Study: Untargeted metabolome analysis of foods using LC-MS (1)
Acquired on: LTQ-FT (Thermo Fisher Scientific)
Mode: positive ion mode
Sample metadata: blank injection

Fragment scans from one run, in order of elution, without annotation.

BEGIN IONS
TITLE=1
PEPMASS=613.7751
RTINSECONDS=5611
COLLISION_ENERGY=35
596.086 100
577.936 17
569.366 13
542.234 22
539.345 8
536.170 47
527.567 11
492.109 57
466.215 14
356.917 20
356.268 21
346.809 43
312.748 17
301.375 18
286.935 13
279.033 8
264.925 75
193.114 19
END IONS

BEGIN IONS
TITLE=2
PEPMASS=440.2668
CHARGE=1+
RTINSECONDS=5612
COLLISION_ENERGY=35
422.017 100
403.804 18
391.189 9
387.663 5
384.971 30
353.162 18
295.241 18
293.111 7
278.015 6
258.263 11
218.939 8
184.899 15
167.131 18
155.116 12
END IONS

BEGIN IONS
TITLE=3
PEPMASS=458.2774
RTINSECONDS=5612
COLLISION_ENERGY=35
441.327 34
440.078 100
427.291 21
423.223 15
422.092 10
412.044 19
410.082 10
408.908 11
389.272 11
305.040 5
279.156 5
246.816 12
216.112 6
213.074 6
207.083 18
159.020 15
152.158 6
151.093 9
END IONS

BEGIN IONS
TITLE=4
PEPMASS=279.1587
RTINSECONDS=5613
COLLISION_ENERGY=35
261.283 38
251.207 4
243.272 13
235.281 5
233.211 2
221.214 40
204.873 100
203.133 12
183.112 4
169.203 2
166.968 4
154.936 8
151.194 3
148.937 12
147.151 3
106.992 3
96.958 2
95.076 5
END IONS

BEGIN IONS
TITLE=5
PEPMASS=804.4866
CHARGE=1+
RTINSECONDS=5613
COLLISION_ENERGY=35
787.321 100
786.400 4
785.742 3
769.351 8
768.477 2
698.758 4
683.207 10
639.040 4
593.218 5
549.050 10
505.043 10
488.981 2
463.183 7
461.243 5
416.878 10
373.177 5
353.232 11
283.233 3
END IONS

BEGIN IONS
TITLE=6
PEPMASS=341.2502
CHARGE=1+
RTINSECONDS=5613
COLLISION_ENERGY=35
325.315 100
323.772 1
307.080 3
297.724 1
294.238 3
265.282 2
249.069 1
215.230 2
207.149 2
195.167 1
169.192 1
165.090 1
161.061 2
146.126 1
133.026 3
110.917 1
END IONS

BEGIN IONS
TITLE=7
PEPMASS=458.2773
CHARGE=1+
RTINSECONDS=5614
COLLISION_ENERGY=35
440.897 39
439.881 90
426.125 47
423.256 11
422.344 48
409.188 100
400.325 30
391.223 12
390.233 30
388.729 9
373.391 12
371.328 17
290.291 12
250.990 10
224.962 12
207.226 23
205.235 11
134.932 11
END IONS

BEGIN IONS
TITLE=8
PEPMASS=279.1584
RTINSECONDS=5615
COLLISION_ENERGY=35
261.247 46
243.231 6
237.095 10
233.169 6
223.137 3
221.283 42
204.819 100
203.072 7
183.091 2
168.959 6
167.054 3
155.170 7
149.039 19
137.129 2
108.968 5
105.066 3
95.001 12
81.030 3
END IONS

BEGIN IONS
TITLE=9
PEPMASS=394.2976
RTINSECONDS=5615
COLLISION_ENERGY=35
359.239 46
328.894 19
269.129 33
241.199 100
233.059 11
208.927 17
END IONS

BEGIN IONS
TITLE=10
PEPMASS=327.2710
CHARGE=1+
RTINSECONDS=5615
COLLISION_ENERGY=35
311.280 7
310.227 100
300.311 3
297.132 15
293.348 1
292.313 4
282.138 3
279.189 8
250.199 5
243.192 2
242.003 2
228.099 9
226.201 2
213.957 6
172.165 2
155.106 2
128.974 2
97.048 2
END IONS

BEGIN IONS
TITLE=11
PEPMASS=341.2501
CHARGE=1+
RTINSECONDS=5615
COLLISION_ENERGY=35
325.361 100
312.309 2
311.135 1
307.218 8
301.273 8
294.237 2
273.224 1
263.125 2
231.034 3
229.286 3
211.055 1
203.034 2
185.124 7
161.188 2
160.208 2
137.077 2
133.065 3
122.943 1
END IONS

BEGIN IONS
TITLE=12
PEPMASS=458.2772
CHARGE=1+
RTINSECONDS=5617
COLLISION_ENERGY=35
449.385 23
441.159 41
440.371 100
438.331 18
428.347 24
427.158 34
426.461 14
422.340 16
408.351 25
401.973 16
401.237 15
390.704 14
351.140 18
325.071 30
302.184 11
255.107 14
204.975 18
141.052 12
END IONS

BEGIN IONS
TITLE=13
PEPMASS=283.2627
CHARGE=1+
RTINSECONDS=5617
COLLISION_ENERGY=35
265.228 100
247.310 77
239.102 7
227.097 12
225.129 13
195.087 4
183.046 6
177.227 10
165.097 4
163.001 3
157.060 5
149.025 12
139.035 7
135.085 12
121.105 5
114.915 7
109.011 8
80.933 3
END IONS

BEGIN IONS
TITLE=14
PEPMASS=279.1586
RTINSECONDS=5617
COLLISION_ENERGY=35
261.246 21
243.290 4
235.156 1
221.259 18
215.008 2
209.230 2
204.874 100
169.013 3
167.207 4
163.159 3
155.017 2
151.112 2
149.044 11
134.959 1
121.004 2
96.999 1
94.907 3
83.089 1
END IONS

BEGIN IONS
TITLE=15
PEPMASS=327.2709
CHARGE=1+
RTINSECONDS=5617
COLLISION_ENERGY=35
311.295 13
310.291 100
297.248 21
293.219 3
282.209 3
279.091 10
228.185 4
227.140 7
214.039 12
212.193 4
200.150 3
194.972 2
151.990 1
144.150 2
142.046 6
137.123 1
112.049 2
94.959 1
END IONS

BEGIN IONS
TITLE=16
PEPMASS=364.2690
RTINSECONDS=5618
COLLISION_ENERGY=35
347.251 70
343.713 100
336.270 31
328.380 49
315.077 61
252.186 46
155.043 18
147.145 92
134.989 17
END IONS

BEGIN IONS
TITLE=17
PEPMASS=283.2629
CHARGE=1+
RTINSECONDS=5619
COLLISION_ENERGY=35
265.123 100
239.154 10
227.248 8
224.958 19
198.995 4
185.064 4
177.163 6
171.053 9
163.172 9
149.102 7
137.078 5
134.938 8
123.008 8
120.939 6
108.968 8
100.989 8
95.002 10
92.994 5
END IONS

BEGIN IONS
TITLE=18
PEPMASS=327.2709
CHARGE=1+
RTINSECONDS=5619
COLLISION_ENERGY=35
311.190 2
310.203 100
297.087 15
293.221 2
292.015 2
282.198 7
281.219 1
279.203 9
268.320 4
250.198 2
228.199 4
214.052 4
200.823 2
199.979 2
196.135 2
157.997 1
114.977 2
END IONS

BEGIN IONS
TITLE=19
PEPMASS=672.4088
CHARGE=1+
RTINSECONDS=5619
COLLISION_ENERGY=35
655.318 100
654.516 25
653.381 8
568.118 5
567.486 13
551.256 34
540.400 4
523.610 3
419.092 5
357.267 5
311.287 4
271.995 3
269.179 8
223.182 1
END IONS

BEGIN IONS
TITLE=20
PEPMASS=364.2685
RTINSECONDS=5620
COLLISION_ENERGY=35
347.146 43
346.130 69
329.123 50
323.154 54
314.121 25
311.106 37
228.789 39
201.129 86
166.985 33
165.129 43
125.103 100
END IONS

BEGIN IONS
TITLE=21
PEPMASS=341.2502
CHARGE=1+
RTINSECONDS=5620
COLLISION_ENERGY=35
326.365 1
325.294 100
312.248 1
307.364 3
297.214 1
294.258 3
276.240 1
259.278 1
244.169 1
241.199 2
230.841 2
211.196 2
159.120 2
150.947 2
111.022 2
END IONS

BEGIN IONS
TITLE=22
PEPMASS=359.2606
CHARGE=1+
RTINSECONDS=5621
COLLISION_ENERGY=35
341.252 100
323.289 4
318.210 1
315.126 3
265.217 13
253.282 1
251.268 37
247.220 7
233.214 1
183.114 1
149.091 1
135.146 1
132.992 1
END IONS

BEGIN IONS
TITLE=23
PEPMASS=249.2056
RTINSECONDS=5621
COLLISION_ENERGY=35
221.276 5
205.191 2
203.224 1
191.224 7
174.942 2
172.950 100
155.004 2
116.908 17
114.843 31
END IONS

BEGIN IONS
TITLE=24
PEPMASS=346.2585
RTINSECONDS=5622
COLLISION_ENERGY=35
329.257 38
328.357 100
316.659 4
311.096 5
310.229 27
305.041 17
296.999 10
293.238 5
279.284 40
275.250 7
249.285 14
235.249 8
225.278 5
221.158 8
210.837 5
196.958 8
169.188 21
155.063 8
END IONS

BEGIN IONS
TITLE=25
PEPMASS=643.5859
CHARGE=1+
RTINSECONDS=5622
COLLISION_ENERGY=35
625.591 100
END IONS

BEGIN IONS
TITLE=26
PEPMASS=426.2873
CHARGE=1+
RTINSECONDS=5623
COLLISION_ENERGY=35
409.245 44
407.985 100
396.289 15
395.425 14
385.059 12
366.332 20
357.197 16
355.398 15
336.977 15
331.963 16
331.109 8
322.353 16
294.235 17
293.273 10
281.302 25
265.189 15
199.014 9
144.993 10
END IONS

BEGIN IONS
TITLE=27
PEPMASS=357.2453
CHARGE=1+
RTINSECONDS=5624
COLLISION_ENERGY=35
341.370 100
340.694 5
323.169 4
315.122 5
313.284 3
309.955 2
298.994 1
265.215 8
251.197 31
247.258 7
233.189 1
177.040 1
134.932 1
122.971 1
121.070 1
END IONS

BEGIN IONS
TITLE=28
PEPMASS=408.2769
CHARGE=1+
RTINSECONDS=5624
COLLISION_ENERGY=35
391.348 17
390.275 100
383.662 11
380.127 9
373.001 14
358.930 35
355.047 27
341.340 40
337.005 11
323.346 32
313.127 10
284.835 9
276.059 10
265.183 16
262.938 12
184.896 14
182.976 23
169.002 9
END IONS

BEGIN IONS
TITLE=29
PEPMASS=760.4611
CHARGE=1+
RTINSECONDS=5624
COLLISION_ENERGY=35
743.247 100
681.080 2
639.334 5
596.953 2
592.985 3
567.122 2
549.542 1
504.228 4
493.043 2
447.795 2
419.853 1
397.326 2
373.364 4
313.168 3
311.351 2
279.055 3
251.881 1
225.166 2
END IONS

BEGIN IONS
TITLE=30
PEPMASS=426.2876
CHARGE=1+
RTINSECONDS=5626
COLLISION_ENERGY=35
409.169 45
408.061 100
396.418 13
391.021 18
390.320 14
385.221 8
380.049 14
374.420 13
372.900 9
352.104 12
339.394 32
304.833 12
281.310 25
277.282 11
245.198 22
205.137 8
204.236 8
139.143 8
END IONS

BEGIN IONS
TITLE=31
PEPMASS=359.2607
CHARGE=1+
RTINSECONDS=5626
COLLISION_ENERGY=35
341.369 100
315.271 3
265.263 11
252.923 1
251.315 31
247.296 5
233.111 2
211.874 2
152.910 2
135.066 2
120.910 2
END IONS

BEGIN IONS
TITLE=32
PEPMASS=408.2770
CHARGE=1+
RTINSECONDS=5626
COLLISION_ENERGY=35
390.200 100
373.342 49
367.073 7
359.075 20
357.190 7
355.651 13
355.041 22
342.797 6
341.326 16
339.258 6
335.303 26
289.954 6
271.075 25
251.184 47
203.087 6
198.232 22
194.850 6
156.890 8
END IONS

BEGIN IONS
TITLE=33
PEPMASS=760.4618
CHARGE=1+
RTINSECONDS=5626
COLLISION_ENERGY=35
743.213 100
716.671 2
699.281 11
656.508 3
655.448 3
639.143 23
631.311 4
595.201 4
551.267 3
505.268 4
479.482 3
419.435 3
373.302 4
357.268 2
353.126 2
309.087 6
281.217 3
265.328 2
END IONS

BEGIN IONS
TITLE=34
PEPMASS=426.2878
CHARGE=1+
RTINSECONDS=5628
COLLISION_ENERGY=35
409.289 24
408.378 100
390.461 13
387.929 9
376.846 9
368.030 22
357.095 27
328.305 6
284.092 9
281.229 4
255.782 18
END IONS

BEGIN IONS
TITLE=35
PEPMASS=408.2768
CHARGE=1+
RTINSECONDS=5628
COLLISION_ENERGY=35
391.172 11
390.347 100
387.872 14
372.970 11
367.090 22
358.685 38
357.298 8
355.238 22
319.028 7
315.138 11
307.004 7
278.126 23
265.146 6
229.176 7
197.176 11
146.928 12
142.877 14
132.902 13
END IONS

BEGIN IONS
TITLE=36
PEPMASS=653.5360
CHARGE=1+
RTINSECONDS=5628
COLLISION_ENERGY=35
635.686 100
617.372 5
612.249 4
609.123 2
599.604 5
598.013 3
568.890 2
471.140 2
467.539 2
431.144 3
403.430 5
401.238 7
389.225 9
387.223 5
383.373 7
381.257 4
371.200 4
264.899 2
END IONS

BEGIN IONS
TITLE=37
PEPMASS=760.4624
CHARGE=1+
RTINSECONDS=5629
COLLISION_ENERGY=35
743.383 100
711.080 2
699.697 4
684.549 3
655.445 5
639.281 6
632.285 4
611.697 3
595.277 2
549.208 2
491.266 2
489.741 4
430.507 2
417.106 3
343.167 3
313.093 3
269.294 2
225.058 7
END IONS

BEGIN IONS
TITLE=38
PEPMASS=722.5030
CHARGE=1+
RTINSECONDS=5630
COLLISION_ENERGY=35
705.406 100
677.918 3
661.573 4
644.145 3
641.496 4
617.520 4
579.302 7
529.300 4
526.578 3
441.195 3
410.265 2
392.374 3
343.194 6
335.170 5
291.227 2
273.201 2
254.746 3
235.009 3
END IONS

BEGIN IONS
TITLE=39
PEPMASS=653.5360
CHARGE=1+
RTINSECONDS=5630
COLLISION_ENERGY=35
637.478 2
635.577 100
599.819 7
565.644 3
497.245 3
471.284 4
453.176 3
445.145 7
443.280 6
431.410 4
406.656 3
401.194 3
389.106 7
387.716 5
383.277 4
371.448 5
295.301 5
265.089 2
END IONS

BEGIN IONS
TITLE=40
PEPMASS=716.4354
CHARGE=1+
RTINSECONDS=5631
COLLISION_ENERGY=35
699.218 100
697.448 4
681.108 9
667.838 2
655.297 5
609.622 4
595.267 23
586.511 2
581.030 4
567.238 2
557.406 5
551.393 5
507.180 4
505.147 2
463.424 5
417.159 3
373.202 2
359.107 3
END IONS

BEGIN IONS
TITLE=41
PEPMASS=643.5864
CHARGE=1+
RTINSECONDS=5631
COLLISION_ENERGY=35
624.997 51
615.592 15
612.401 100
589.728 92
574.203 24
565.385 46
543.795 58
508.259 45
399.786 52
297.332 33
288.201 36
END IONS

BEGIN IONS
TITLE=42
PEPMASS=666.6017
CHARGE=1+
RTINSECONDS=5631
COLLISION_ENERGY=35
648.878 93
648.211 100
607.165 79
580.443 38
572.328 31
413.800 79
390.356 39
353.313 56
328.362 90
278.176 90
END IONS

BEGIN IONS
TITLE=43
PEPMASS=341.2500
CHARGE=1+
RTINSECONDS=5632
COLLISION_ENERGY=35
323.331 100
305.056 3
299.188 4
295.306 3
259.190 2
247.139 5
241.193 1
223.183 2
211.076 3
204.996 2
186.991 2
173.011 7
168.931 3
159.049 2
143.053 4
137.076 4
135.094 2
120.845 2
END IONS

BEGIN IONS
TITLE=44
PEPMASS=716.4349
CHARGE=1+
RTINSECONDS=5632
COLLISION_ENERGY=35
699.878 10
699.213 100
698.170 6
658.891 1
611.289 3
595.135 22
567.195 2
551.064 4
549.022 4
507.237 3
489.412 2
417.158 5
401.006 4
373.356 1
265.116 2
253.106 4
217.260 2
200.008 2
END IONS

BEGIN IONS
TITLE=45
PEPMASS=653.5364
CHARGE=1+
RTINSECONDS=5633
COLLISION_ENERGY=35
635.590 100
626.654 10
586.239 6
561.585 3
471.901 2
455.652 5
444.974 3
401.333 16
389.290 22
383.393 29
371.408 2
358.808 5
260.960 7
216.994 4
212.241 3
END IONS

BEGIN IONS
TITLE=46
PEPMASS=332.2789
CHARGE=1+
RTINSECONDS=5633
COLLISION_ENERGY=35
315.227 10
305.151 8
301.244 8
296.956 14
296.240 13
294.170 9
291.171 7
283.047 20
279.338 100
272.025 14
252.201 7
221.256 13
211.133 20
205.002 9
183.086 16
135.036 8
122.891 14
107.024 12
END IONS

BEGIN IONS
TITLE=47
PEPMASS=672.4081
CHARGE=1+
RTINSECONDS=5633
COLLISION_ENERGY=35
658.429 1
655.276 100
653.553 4
649.741 3
636.316 3
626.502 2
625.044 5
612.739 1
567.399 5
551.215 8
549.040 2
548.414 2
445.135 2
418.428 1
335.340 2
313.281 2
300.354 2
291.275 2
END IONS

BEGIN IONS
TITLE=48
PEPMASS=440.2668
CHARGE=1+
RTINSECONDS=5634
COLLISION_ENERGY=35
425.453 16
423.419 29
422.096 100
404.968 43
404.268 15
399.388 10
386.693 14
357.190 16
354.254 12
353.322 28
321.371 11
281.111 12
251.061 10
217.077 9
203.095 15
199.185 15
181.024 11
169.196 26
END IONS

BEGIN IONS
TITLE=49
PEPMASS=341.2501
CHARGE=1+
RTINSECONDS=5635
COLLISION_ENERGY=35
323.314 100
313.225 2
305.166 5
299.234 3
295.062 2
277.302 2
247.196 6
211.093 5
187.086 2
173.056 9
169.103 3
163.166 2
158.971 3
157.123 2
155.035 2
149.106 2
143.099 4
135.028 4
END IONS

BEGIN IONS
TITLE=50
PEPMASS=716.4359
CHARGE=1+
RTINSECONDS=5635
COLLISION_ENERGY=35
699.313 100
698.150 10
656.056 2
611.626 5
602.509 2
598.131 2
595.305 16
445.478 2
417.265 12
407.348 3
400.981 4
373.244 3
353.421 2
343.201 3
311.137 7
251.264 3
221.246 3
219.097 2
END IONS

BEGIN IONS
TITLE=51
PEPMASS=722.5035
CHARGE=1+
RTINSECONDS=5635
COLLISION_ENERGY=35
713.120 5
705.431 100
686.235 4
662.797 6
661.356 3
600.950 5
599.268 9
578.955 11
535.484 7
521.749 10
499.890 4
485.236 7
481.956 15
427.038 11
334.859 5
309.141 3
307.177 8
291.354 9
END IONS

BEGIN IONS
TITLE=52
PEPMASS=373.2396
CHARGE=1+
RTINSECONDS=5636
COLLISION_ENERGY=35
356.058 5
355.301 100
354.245 51
346.100 4
338.414 10
337.362 14
336.192 3
327.024 9
325.157 3
313.321 4
311.231 2
281.090 4
279.154 13
265.327 5
255.248 5
231.199 4
173.033 3
145.121 3
END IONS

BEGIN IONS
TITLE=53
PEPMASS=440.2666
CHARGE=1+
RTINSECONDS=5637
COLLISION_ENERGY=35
422.292 100
421.507 60
412.225 16
404.145 20
391.298 27
386.778 14
385.185 16
375.804 13
353.334 58
333.695 13
301.072 13
281.233 18
263.095 16
258.027 14
243.270 15
219.068 16
194.945 13
163.149 15
END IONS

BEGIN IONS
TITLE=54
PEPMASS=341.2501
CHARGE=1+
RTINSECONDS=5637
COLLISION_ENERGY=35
323.305 100
305.226 7
299.371 2
295.346 4
247.249 6
245.295 3
210.997 3
187.128 3
183.097 3
173.026 7
168.954 6
159.078 2
154.963 2
143.042 3
136.876 3
135.051 4
121.038 4
106.993 3
END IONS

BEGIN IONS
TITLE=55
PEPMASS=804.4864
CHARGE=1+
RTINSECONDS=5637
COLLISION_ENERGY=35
787.378 100
785.666 10
744.961 2
743.279 3
700.570 4
683.184 21
625.625 3
619.473 3
599.675 2
549.138 5
519.202 3
505.148 3
397.394 7
341.185 3
337.084 3
314.104 3
250.009 2
249.162 4
END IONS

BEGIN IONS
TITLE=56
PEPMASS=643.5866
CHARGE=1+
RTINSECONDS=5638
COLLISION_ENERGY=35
626.566 16
625.310 66
611.867 15
598.294 39
551.379 27
543.373 51
469.411 69
451.233 41
433.364 23
404.412 100
END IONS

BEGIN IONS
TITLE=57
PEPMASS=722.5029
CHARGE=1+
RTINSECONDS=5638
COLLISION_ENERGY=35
705.349 100
704.733 19
703.402 9
698.396 3
679.037 5
662.396 3
601.990 3
573.257 3
496.545 5
493.114 2
443.170 2
410.286 4
378.379 4
353.147 3
335.247 3
317.150 3
309.112 4
265.093 4
END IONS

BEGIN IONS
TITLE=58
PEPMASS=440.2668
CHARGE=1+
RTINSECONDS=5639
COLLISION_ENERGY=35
425.344 15
422.361 100
421.065 13
404.380 32
394.433 9
387.280 7
386.444 14
366.001 9
353.277 10
326.116 9
295.367 10
271.164 19
240.841 7
217.196 13
197.094 10
195.094 9
181.180 7
149.159 12
END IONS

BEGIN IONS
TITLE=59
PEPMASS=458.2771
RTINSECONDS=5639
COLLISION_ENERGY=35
441.209 61
440.448 100
417.227 19
412.214 16
411.453 16
410.018 31
405.020 20
395.264 14
394.121 16
384.225 19
350.914 21
348.133 17
323.074 27
275.313 20
206.838 30
204.879 15
169.942 21
166.875 16
END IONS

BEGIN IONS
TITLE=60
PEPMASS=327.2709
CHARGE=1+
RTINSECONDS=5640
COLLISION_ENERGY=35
318.222 2
311.190 5
310.207 100
297.131 22
282.248 3
280.964 1
279.300 12
254.143 1
240.286 1
214.081 2
199.219 2
172.028 1
168.126 1
157.994 1
155.167 3
137.045 2
129.981 2
97.005 1
END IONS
